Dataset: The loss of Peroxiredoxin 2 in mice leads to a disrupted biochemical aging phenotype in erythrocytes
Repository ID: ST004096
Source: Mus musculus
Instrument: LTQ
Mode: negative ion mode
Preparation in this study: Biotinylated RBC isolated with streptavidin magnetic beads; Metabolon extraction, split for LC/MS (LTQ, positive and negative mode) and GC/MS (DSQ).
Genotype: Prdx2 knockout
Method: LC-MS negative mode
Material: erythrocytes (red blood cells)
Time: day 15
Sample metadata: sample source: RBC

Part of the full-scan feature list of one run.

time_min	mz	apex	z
0.62	304.2	7.5e3	-
0.62	402.7	6.3e3	-
0.62	218.9	6.2e3	-
0.62	229.1	5.4e3	-
0.62	539.7	5.2e3	-
0.62	404.3	4.8e3	-
0.62	627.7	4.4e3	-
0.62	438.5	3.8e3	-
0.62	536.8	2.4e3	-
0.62	741.9	2.2e3	-
0.62	554.7	2.1e3	-
0.62	536.1	1.4e3	-
0.62	282.1	1.2e4	-
0.62	662.5	9.1e3	-
0.62	711.7	3.5e3	-
0.62	562.9	2.6e3	-
0.62	660.0	2.2e3	-
0.62	257.2	1.9e3	-
0.62	953.7	1.4e3	-
0.63	147.1	1.3e4	-
0.63	445.0	1.3e4	-
0.63	160.2	9.2e3	-
0.63	243.0	8.7e3	-
0.63	244.1	7.8e3	-
0.63	402.1	5.6e3	-
0.63	371.9	3.0e3	-
0.63	906.9	2.9e3	-
0.63	661.6	2.9e3	-
0.63	316.8	2.8e3	-
0.63	260.2	1.7e3	-
0.63	452.8	1.5e3	-
0.63	560.4	1.5e3	-
0.63	738.2	1.4e3	-
0.64	341.8	1.3e4	-
0.64	173.1	8.1e3	-
0.64	258.2	4.9e3	-
0.64	176.0	4.5e3	-
0.64	174.1	2.9e3	-
0.64	295.8	2.3e3	-
0.64	280.3	2.0e3	-
0.64	182.0	1.3e4	-
0.64	221.1	2.6e3	-
0.65	301.5	1.2e4	-
0.65	267.1	8.4e3	-
0.65	291.2	7.2e3	-
0.65	541.1	5.4e3	-
0.65	323.1	4.8e3	-
0.65	364.9	4.6e3	-
0.65	299.7	4.1e3	-
0.65	641.8	2.7e3	-
0.65	233.1	2.2e3	-
0.66	331.0	1.2e4	-
0.66	406.4	8.1e3	-
0.66	379.2	3.9e3	-
0.66	345.0	3.2e3	-
0.66	290.1	3.0e3	-
0.66	276.2	1.8e3	-
0.66	140.2	1.4e4	-
0.66	167.1	1.1e4	-
0.66	200.0	1.0e4	-
0.66	191.1	6.2e3	-
0.67	209.0	1.4e4	-
0.67	622.2	1.4e4	-
0.67	139.1	1.1e4	-
0.67	153.0	1.0e4	-
0.68	242.8	1.5e4	-
0.68	836.3	1.4e4	1
0.68	433.9	1.4e4	-
0.68	420.7	1.3e4	-
0.68	205.0	1.3e4	-
0.68	298.8	1.3e4	-
0.68	175.1	1.2e4	-
0.68	683.3	1.2e4	-
0.68	288.9	1.2e4	-
0.68	563.6	1.1e4	-
0.68	211.0	1.1e4	-
0.68	536.5	9.9e3	-
0.68	315.0	9.3e3	-
0.68	172.3	7.2e3	-
0.68	522.5	1.5e4	-
0.68	523.7	1.5e4	-
0.68	762.3	1.5e4	-
0.68	529.8	1.4e4	-
0.68	147.1	1.4e4	-
0.68	656.3	1.4e4	-
0.68	481.5	1.4e4	-
0.68	614.1	1.4e4	-
0.68	702.4	1.3e4	-
0.68	763.2	1.2e4	-
0.68	437.8	1.1e4	-
0.68	809.2	1.1e4	-
0.68	108.1	1.1e4	-
0.68	352.9	1.1e4	-
0.68	418.7	1.1e4	-
0.68	406.9	1.0e4	-
0.68	804.4	1.0e4	-
0.68	273.0	9.7e3	-
0.69	258.7	1.5e4	-
0.69	429.8	1.5e4	-
0.69	455.8	1.5e4	-
0.69	571.6	1.5e4	-
0.69	817.8	1.4e4	-
0.69	707.6	1.4e4	-
0.69	658.5	1.4e4	-
0.69	798.8	1.4e4	-
0.69	884.8	1.3e4	-
0.69	547.7	1.3e4	-
0.69	708.5	1.3e4	-
0.69	423.8	1.2e4	-
0.69	911.4	1.2e4	-
0.69	684.9	1.2e4	-
0.69	832.6	1.2e4	-
0.69	726.0	1.1e4	-
0.69	116.2	1.0e4	-
0.69	509.7	1.0e4	-
0.69	377.0	1.0e4	-
0.69	227.1	1.0e4	-
0.69	169.1	9.8e3	-
0.69	709.6	9.7e3	-
0.69	828.3	7.6e3	-
0.70	848.5	1.5e4	-
0.70	622.7	1.5e4	-
0.70	620.8	1.5e4	-
0.70	487.8	1.5e4	-
0.70	664.4	1.4e4	-
0.70	781.5	1.4e4	-
0.70	452.7	1.4e4	-
0.70	390.9	1.4e4	-
0.70	876.8	1.3e4	-
0.70	397.6	1.2e4	-
0.70	561.4	1.1e4	-
0.70	557.7	1.1e4	-
0.70	120.3	1.1e4	-
0.70	803.9	1.0e4	-
0.70	214.2	1.0e4	-
0.70	275.0	1.0e4	-
0.70	583.8	9.9e3	-
0.70	760.9	9.9e3	-
0.70	164.1	9.8e3	-
0.70	558.8	9.4e3	-
0.70	208.1	8.9e3	-
0.70	847.6	6.9e3	-
0.71	570.8	1.5e4	-
0.71	506.8	1.5e4	-
0.71	862.9	1.4e4	-
0.71	168.2	1.4e4	-
0.71	571.9	1.3e4	-
0.71	323.1	1.3e4	-
0.71	226.0	1.3e4	-
0.71	788.0	1.2e4	-
0.71	547.0	1.2e4	-
0.71	664.0	1.1e4	-
0.71	840.6	1.1e4	-
0.71	849.2	1.0e4	-
0.71	867.1	1.0e4	-
0.71	513.0	9.9e3	-
0.71	770.5	9.9e3	-
0.71	394.2	9.8e3	-
0.71	364.7	8.4e3	-
0.71	429.0	1.5e4	-
0.71	677.3	1.4e4	-
0.71	549.6	1.4e4	-
0.71	408.7	1.4e4	-
0.71	703.5	1.4e4	-
0.71	716.7	1.3e4	-
0.71	774.6	1.3e4	-
0.71	416.9	1.3e4	-
0.71	637.0	1.3e4	-
0.71	375.9	1.2e4	-
0.71	771.7	1.2e4	-
0.71	717.9	1.2e4	-
0.71	894.9	1.1e4	-
0.71	741.8	1.1e4	-
0.71	200.3	1.0e4	-
0.71	715.5	1.0e4	-
0.71	589.0	9.8e3	-
0.71	361.7	9.5e3	-
0.71	426.9	9.4e3	-
0.72	624.8	1.5e4	-
0.72	468.8	1.5e4	-
0.72	514.0	1.4e4	-
0.72	564.0	1.4e4	-
0.72	707.0	1.4e4	-
0.72	739.9	1.3e4	1
0.72	758.3	1.3e4	1
0.72	921.1	1.2e4	-
0.72	243.1	1.2e4	-
0.72	748.6	1.1e4	-
0.72	687.8	9.3e3	-
0.72	461.0	9.2e3	-
0.72	182.2	7.1e3	-
0.73	820.4	1.4e4	-
0.73	648.0	1.4e4	-
0.73	598.9	1.4e4	-
0.73	638.9	1.3e4	-
0.73	888.8	1.3e4	-
0.73	711.7	1.3e4	-
0.73	777.5	1.3e4	-
0.73	588.0	1.3e4	-
0.73	516.1	1.2e4	-
0.73	708.9	1.2e4	-
0.73	514.8	1.1e4	-
0.73	670.5	1.1e4	-
0.73	864.3	1.0e4	-
0.73	751.4	9.5e3	-
0.73	791.6	6.6e3	-
0.73	584.9	1.2e4	-
0.73	262.0	1.0e4	-
0.73	362.7	9.7e3	-
0.73	753.2	9.5e3	-
0.73	717.5	9.3e3	-
0.73	387.9	8.2e3	-
0.73	235.0	6.7e3	-
0.73	257.2	6.2e3	-
0.74	381.9	1.5e4	-
0.75	529.8	5.9e3	-
0.75	203.0	5.5e3	-
0.75	118.3	5.0e3	-
0.75	209.0	3.8e3	-
0.75	220.0	3.3e3	-
0.76	393.1	7.3e3	-
0.76	249.2	5.9e3	-
0.76	429.5	5.6e3	-
0.76	338.0	5.1e3	-
0.76	192.1	2.7e3	-
0.76	194.1	2.4e3	-
0.76	576.4	2.2e3	-
0.76	431.6	1.3e3	-
0.77	154.1	1.5e4	-
0.77	476.8	5.6e3	1
0.77	401.1	4.7e3	-
0.77	202.5	4.6e3	-
0.77	198.2	4.6e3	-
0.77	303.8	3.1e3	-
0.77	540.4	2.1e3	-
0.77	380.0	1.3e3	-
0.77	419.9	3.5e3	-
0.77	437.9	2.5e3	-
0.77	293.2	2.1e3	-
0.77	693.3	1.5e3	-
0.78	134.4	8.1e3	-
0.78	114.2	5.4e3	-
0.78	339.1	3.1e3	-
0.78	723.7	1.4e3	-
0.79	282.4	4.5e3	-
0.79	142.2	3.0e3	-
0.79	206.1	1.8e3	-
0.79	390.0	1.6e3	-
0.79	302.1	1.5e3	-
0.80	501.4	2.3e3	-
0.80	386.2	1.5e3	-
0.80	361.0	1.4e3	-
0.80	225.4	3.3e3	-
0.80	501.1	2.2e3	-
0.80	320.6	2.1e3	-
0.80	237.2	2.0e3	-
0.80	313.2	1.9e3	-
0.80	360.2	1.9e3	-
0.80	210.0	1.9e3	-
0.80	110.2	1.5e3	-
0.81	140.1	5.3e3	-
0.81	338.4	3.0e3	-
0.81	264.3	1.8e3	-
0.81	202.1	1.5e3	-
0.82	228.1	8.8e3	-
0.82	244.2	3.2e3	-
0.82	300.4	2.6e3	-
0.82	204.1	1.8e3	-
0.82	381.4	1.5e3	-
0.83	364.3	3.4e3	-
0.83	342.3	2.1e3	-
0.83	351.2	2.1e3	-
0.83	258.3	2.0e3	-
0.84	217.0	2.1e3	-
0.85	216.3	2.4e3	-
0.86	327.6	2.1e3	-
0.86	144.3	5.5e3	-
0.86	344.5	2.1e3	-
0.86	303.2	1.8e3	-
0.88	558.1	6.4e3	1
0.88	643.2	3.4e3	1
0.88	221.1	1.7e3	-
0.88	320.9	1.4e3	-
0.89	310.2	1.7e3	-
0.89	325.7	1.6e3	-
0.89	330.4	2.1e3	-
0.89	309.5	1.5e3	-
0.91	333.5	1.3e3	-
0.93	536.3	2.0e3	-
0.94	543.8	2.8e3	-
0.94	328.3	1.7e3	-
0.94	337.7	1.7e3	-
0.95	224.1	4.5e3	-
0.95	242.2	1.9e3	-
0.95	260.4	1.6e3	-
0.95	263.9	8.9e3	1
0.96	315.6	1.4e3	-
0.97	482.4	1.4e3	-
0.98	338.6	2.5e3	-
0.98	316.5	2.5e3	-
0.98	487.0	2.1e3	-
0.98	543.3	1.7e3	-
0.98	251.2	1.4e3	-
1.01	320.6	1.7e3	-
1.01	245.1	8.1e3	1
1.01	528.2	1.4e3	1
1.04	259.1	1.8e3	-
1.04	265.1	1.6e3	-
1.05	224.1	4.9e3	-
1.05	200.2	4.2e3	-
1.05	328.7	2.1e3	-
1.05	434.0	2.4e3	1
1.06	260.3	1.5e3	-
1.07	326.6	1.4e3	-
1.10	662.8	2.4e3	1
1.10	156.2	2.2e3	-
1.11	251.0	2.8e3	-
1.11	316.6	2.4e3	-
1.11	302.9	1.4e4	1
1.11	167.1	8.6e3	-
1.11	198.0	4.1e3	-
1.11	196.2	3.8e3	-
1.11	333.5	1.7e3	-
1.11	320.6	1.5e3	-
1.11	330.4	1.5e3	-
1.11	337.3	1.4e3	-
1.12	196.9	1.3e4	-
1.12	338.2	5.3e3	-
1.12	212.2	5.3e3	-
1.12	235.1	2.5e3	-
1.12	423.0	2.3e3	1
1.12	341.1	2.2e3	1
1.12	301.7	2.0e3	-
1.12	327.1	1.7e3	-
1.13	325.1	2.9e3	-
1.13	247.0	2.4e3	-
1.13	315.0	1.7e3	-
1.14	300.8	1.7e3	-
1.14	339.0	2.1e3	-
1.14	286.5	1.4e3	-
1.15	259.0	1.5e3	-
1.17	381.0	2.4e3	1
1.17	239.1	2.0e3	-
1.18	260.7	1.8e3	-
1.18	328.8	1.8e3	-
1.19	455.0	1.2e4	1
1.19	160.3	2.7e3	-
1.20	244.2	1.8e3	-
1.21	235.0	2.8e3	-
1.21	293.1	2.4e3	-
1.21	309.1	2.1e3	-
1.22	330.7	1.7e3	-
1.23	320.3	3.1e3	1
1.23	513.1	1.7e3	-
1.23	338.5	2.2e3	-
1.23	333.5	1.5e3	-
1.24	244.9	3.0e3	-
1.24	528.2	2.9e3	-
1.24	261.0	1.6e3	-
1.25	311.2	1.8e3	-
1.25	447.0	1.7e3	1
1.25	330.4	1.5e3	-
1.25	302.0	1.4e3	-
1.27	326.1	6.7e3	1
1.27	566.2	2.5e3	-
1.27	236.2	1.9e3	-
1.27	229.9	1.2e4	-
1.28	268.1	2.6e3	-
1.28	949.9	2.1e3	-
1.28	532.8	1.7e3	-
1.28	359.0	1.6e3	-
1.28	458.8	1.6e3	-
1.29	355.0	2.4e3	1
1.29	252.0	1.7e3	-
1.30	696.3	2.4e3	-
1.30	397.0	1.9e3	-
1.30	246.0	1.5e3	-
1.31	679.3	2.3e3	-
1.31	680.1	2.0e3	-
1.31	221.1	1.6e3	-
1.32	540.2	7.8e3	1
1.32	699.9	5.9e3	1
1.32	694.2	4.0e3	1
1.32	745.5	2.1e3	-
1.32	717.8	2.0e3	-
1.32	759.9	1.7e3	-
1.32	348.3	1.5e3	-
1.32	331.3	1.5e3	-
1.32	692.1	4.0e3	1
1.32	683.8	2.8e3	-
1.32	220.2	2.3e3	-
1.32	682.2	2.0e3	-
1.32	698.7	1.8e3	-
1.32	678.2	1.8e3	-
1.32	350.2	1.8e3	-
1.32	338.8	1.6e3	-
1.32	995.4	1.4e3	-
1.34	274.2	1.3e4	1
1.34	224.2	1.0e4	-
1.34	337.1	1.5e3	-
